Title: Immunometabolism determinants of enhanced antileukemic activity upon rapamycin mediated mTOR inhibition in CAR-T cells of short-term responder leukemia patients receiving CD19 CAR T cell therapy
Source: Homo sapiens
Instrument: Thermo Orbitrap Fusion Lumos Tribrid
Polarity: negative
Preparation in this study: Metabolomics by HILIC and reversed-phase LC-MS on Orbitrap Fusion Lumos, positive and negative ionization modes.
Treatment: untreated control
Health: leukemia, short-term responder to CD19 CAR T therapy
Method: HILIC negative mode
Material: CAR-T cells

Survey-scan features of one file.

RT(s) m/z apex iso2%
612 195.9058 5.4e4 -
613 85.0044 4.6e5 -
613 232.9247 4.2e5 -
613 349.0479 1.8e5 -
613 232.9790 1.2e5 -
613 93.0095 7.4e4 -
613 237.9497 6.9e4 -
613 292.9459 6.7e4 -
613 233.9242 5.6e4 -
613 310.9021 5.3e4 -
613 115.0037 1.3e5 -
614 136.8917 5.4e5 -
614 160.8421 5.0e5 -
614 162.8391 4.6e5 -
614 108.9020 4.2e5 -
614 94.9251 4.1e5 -
614 263.9497 3.5e5 -
614 191.0198 3.1e5 -
614 170.8332 2.9e5 -
614 293.1759 2.8e5 -
614 110.8991 2.6e5 -
614 213.8798 2.4e5 -
614 119.9470 2.2e5 -
614 309.0294 2.2e5 -
614 325.0034 2.2e5 -
614 168.8362 2.0e5 -
614 173.0042 1.7e5 -
614 172.8305 1.7e5 -
614 195.0448 1.3e5 -
614 265.9468 1.1e5 -
614 327.0005 8.9e4 -
614 177.9031 8.4e4 -
614 311.0263 7.8e4 -
614 121.9441 7.3e4 -
614 192.9586 7.1e4 -
614 175.0012 7.1e4 -
614 236.1054 6.8e4 -
614 212.9272 6.0e4 -
614 134.8653 5.8e4 -
614 146.0459 5.2e4 -
614 220.9709 4.9e4 -
614 236.9163 4.5e4 -
615 117.9287 1.7e5 -
615 103.0401 9.1e4 -
616 129.0306 2.9e5 -
616 112.9225 2.2e5 -
616 86.0248 1.4e5 -
616 99.9258 6.3e4 -
616 214.0081 4.2e4 -
616 154.9474 2.0e5 -
616 173.9575 1.2e5 -
616 313.9310 1.1e5 -
616 285.9998 7.4e4 -
616 336.0484 6.2e4 -
616 325.1844 4.3e4 -
617 115.0401 2.0e5 -
617 121.0295 1.8e5 -
617 292.8915 7.3e4 -
617 309.0941 4.5e4 -
617 273.0527 4.4e4 -
617 94.9807 1.3e5 -
618 235.9536 2.7e5 -
618 252.0740 2.7e5 4
618 333.0739 2.1e5 -
618 221.0601 1.2e5 -
618 114.9341 7.2e4 -
618 232.9751 7.2e4 -
618 234.9758 1.8e5 -
618 253.0665 1.4e5 -
618 314.9289 7.9e4 -
618 290.9688 5.3e4 -
619 96.9697 1.2e5 -
619 201.0255 1.1e5 -
619 129.0194 5.8e4 -
619 239.9451 4.6e4 -
619 113.0244 3.1e5 -
619 269.0812 1.9e5 -
620 126.0196 2.5e5 -
620 211.0758 7.6e4 -
620 78.9591 5.5e4 -
620 261.9786 4.5e4 -
620 250.0867 1.1e5 -
620 99.0088 7.8e4 -
620 237.0914 5.8e4 -
620 100.0041 5.1e4 -
620 337.0542 4.5e4 -
621 131.0350 1.8e5 -
621 117.0557 6.6e4 -
621 144.0302 3.3e5 -
621 87.0088 3.1e5 -
621 165.0193 2.1e5 -
621 72.9931 1.2e5 -
621 82.0298 6.9e4 -
622 121.0295 2.0e5 -
622 88.0040 2.0e5 -
622 103.0037 1.0e5 -
622 132.8679 8.7e4 -
622 159.0663 8.3e4 -
622 145.0506 7.4e4 -
622 114.9205 7.1e4 -
